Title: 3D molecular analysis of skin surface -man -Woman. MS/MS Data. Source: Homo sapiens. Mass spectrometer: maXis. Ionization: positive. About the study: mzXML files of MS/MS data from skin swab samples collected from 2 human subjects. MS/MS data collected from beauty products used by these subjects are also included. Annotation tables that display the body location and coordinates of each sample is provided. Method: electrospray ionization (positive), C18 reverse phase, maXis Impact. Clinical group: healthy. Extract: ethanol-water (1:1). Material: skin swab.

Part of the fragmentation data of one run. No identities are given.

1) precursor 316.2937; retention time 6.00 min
MZ <- c(79.005, 91.055, 95.083, 123.125, 149.067, 164.048, 181.087, 183.176, 193.115, 211.209, 221.193, 222.183, 229.074, 247.156, 253.222, 256.230, 261.217, 263.257, 273.188, 278.789, 280.299, 281.307, 285.152, 296.173, 298.311, 299.318, 300.321, 314.014)
RelativeIntensity <- c(163, 198, 228, 242, 178, 213, 277, 282, 183, 282, 178, 193, 317, 262, 252, 188, 228, 188, 509, 223, 218, 163, 198, 168, 999, 608, 218, 183)

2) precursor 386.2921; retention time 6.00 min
MZ <- c(127.150, 137.102, 151.117, 194.109, 199.129, 207.136, 214.062, 215.027, 223.791, 225.112, 225.154, 243.164, 253.133, 255.227, 269.249, 277.157, 285.159, 309.331, 318.208, 322.664, 324.272, 327.076, 327.245, 328.262, 349.139, 349.234, 367.150, 384.219)
RelativeIntensity <- c(291, 285, 386, 266, 335, 240, 291, 228, 322, 215, 291, 259, 259, 253, 285, 253, 272, 297, 278, 285, 247, 999, 310, 329, 468, 266, 455, 253)

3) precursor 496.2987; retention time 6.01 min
MZ <- c(107.087, 121.080, 141.090, 161.135, 163.114, 172.140, 175.111, 184.073, 189.065, 193.051, 193.131, 236.156, 236.168, 277.137, 309.138, 338.238, 349.126, 397.268, 408.177, 423.368, 427.214, 478.341, 479.296, 493.278, 493.316, 494.267, 494.313, 494.383)
RelativeIntensity <- c(736, 750, 777, 611, 527, 638, 652, 916, 569, 708, 611, 527, 611, 680, 541, 569, 569, 541, 555, 555, 541, 652, 541, 888, 999, 777, 694, 916)

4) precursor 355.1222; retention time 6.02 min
MZ <- c(101.047, 106.049, 111.122, 113.077, 113.849, 140.144, 152.179, 161.100, 172.121, 174.224, 179.982, 181.113, 191.104, 201.137, 237.181, 255.227, 289.160, 290.189, 293.212, 303.243, 313.183, 313.285, 314.193, 317.204, 331.193, 335.218, 338.351, 353.231)
RelativeIntensity <- c(496, 308, 421, 338, 383, 368, 323, 353, 428, 338, 375, 345, 338, 391, 323, 406, 413, 315, 616, 345, 999, 331, 443, 375, 721, 616, 826, 571)

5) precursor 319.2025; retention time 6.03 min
MZ <- c(151.147, 160.141, 201.168, 204.111, 206.853, 217.201, 221.125, 229.167, 240.172, 245.201, 247.125, 256.154, 273.188, 274.217, 279.195, 298.317, 299.314, 312.233, 317.083, 317.115, 317.179, 317.208, 317.329)
RelativeIntensity <- c(52, 200, 295, 171, 285, 214, 185, 67, 190, 181, 195, 257, 999, 195, 195, 162, 323, 162, 138, 238, 62, 595, 209)

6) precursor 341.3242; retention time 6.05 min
MZ <- c(78.874, 206.078, 209.112, 209.976, 223.136, 233.283, 240.239, 265.228, 277.220, 296.299, 297.288, 297.771, 298.314, 303.187, 303.229, 303.680, 303.881, 307.273, 323.215, 326.285, 331.182, 338.337, 339.106, 339.143, 339.199, 339.255, 339.286, 339.341)
RelativeIntensity <- c(459, 611, 329, 599, 505, 388, 999, 459, 411, 964, 505, 294, 423, 529, 329, 588, 353, 423, 435, 317, 682, 317, 447, 482, 376, 329, 470, 329)

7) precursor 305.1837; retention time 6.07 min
MZ <- c(123.119, 125.094, 151.103, 153.086, 154.008, 159.088, 203.191, 212.230, 223.145, 233.110, 244.149, 251.202, 254.732, 259.166, 274.041, 289.108, 289.176, 291.254, 303.152, 303.187)
RelativeIntensity <- c(580, 493, 456, 567, 617, 382, 555, 999, 493, 432, 456, 543, 210, 506, 629, 345, 419, 543, 456, 432)

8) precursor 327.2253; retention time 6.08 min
MZ <- c(94.026, 97.972, 105.096, 117.057, 118.062, 123.083, 131.001, 155.057, 167.114, 168.103, 191.173, 192.184, 208.879, 227.060, 235.202, 264.285, 270.901, 277.084, 285.281, 289.159, 297.091, 307.070, 307.238, 309.243, 310.308, 325.136, 325.237, 325.319)
RelativeIntensity <- c(773, 999, 697, 810, 867, 848, 810, 641, 810, 697, 942, 735, 735, 810, 546, 528, 679, 622, 773, 716, 791, 867, 528, 584, 603, 716, 546, 716)

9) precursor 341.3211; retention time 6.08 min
MZ <- c(75.879, 119.061, 177.158, 187.016, 192.104, 195.081, 240.231, 249.225, 261.031, 265.221, 275.202, 277.207, 279.218, 296.293, 297.302, 299.101, 299.201, 305.246, 305.360, 310.200, 310.694, 321.261, 323.201, 323.230, 339.194, 339.252, 339.315, 339.363)
RelativeIntensity <- c(212, 253, 157, 281, 226, 253, 301, 192, 335, 198, 240, 246, 185, 479, 301, 308, 212, 205, 116, 260, 424, 335, 219, 219, 294, 999, 89, 226)

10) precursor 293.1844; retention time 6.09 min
MZ <- c(142.130, 149.055, 151.073, 160.094, 160.134, 162.137, 183.082, 225.151, 229.945, 235.171, 253.092, 263.035, 275.156, 275.212, 276.210, 278.215, 291.112, 291.187)
RelativeIntensity <- c(553, 513, 324, 567, 999, 567, 284, 216, 540, 459, 540, 149, 527, 405, 608, 324, 540, 473)

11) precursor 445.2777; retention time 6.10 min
MZ <- c(98.976, 135.082, 143.092, 207.142, 222.121, 229.092, 231.169, 233.234, 318.158, 322.304, 338.319, 352.193, 365.109, 365.144, 367.257, 369.186, 372.232, 375.218, 379.292, 404.196, 407.155, 411.273, 416.968, 434.306, 437.223, 443.182, 443.247, 443.324)
RelativeIntensity <- c(379, 448, 436, 379, 505, 413, 563, 390, 379, 528, 643, 574, 643, 540, 632, 540, 425, 402, 586, 528, 700, 563, 379, 448, 425, 459, 999, 390)

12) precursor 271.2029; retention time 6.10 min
MZ <- c(82.092, 111.117, 112.120, 121.102, 123.083, 128.954, 137.142, 143.026, 155.132, 160.124, 161.140, 168.080, 174.900, 175.150, 181.124, 207.893, 217.199, 225.234, 229.212, 229.924, 233.240, 235.205, 235.232, 253.130, 253.220, 254.224, 269.210)
RelativeIntensity <- c(366, 455, 98, 366, 330, 348, 348, 401, 553, 321, 303, 464, 277, 401, 392, 446, 535, 999, 294, 116, 401, 696, 544, 553, 455, 348, 321)
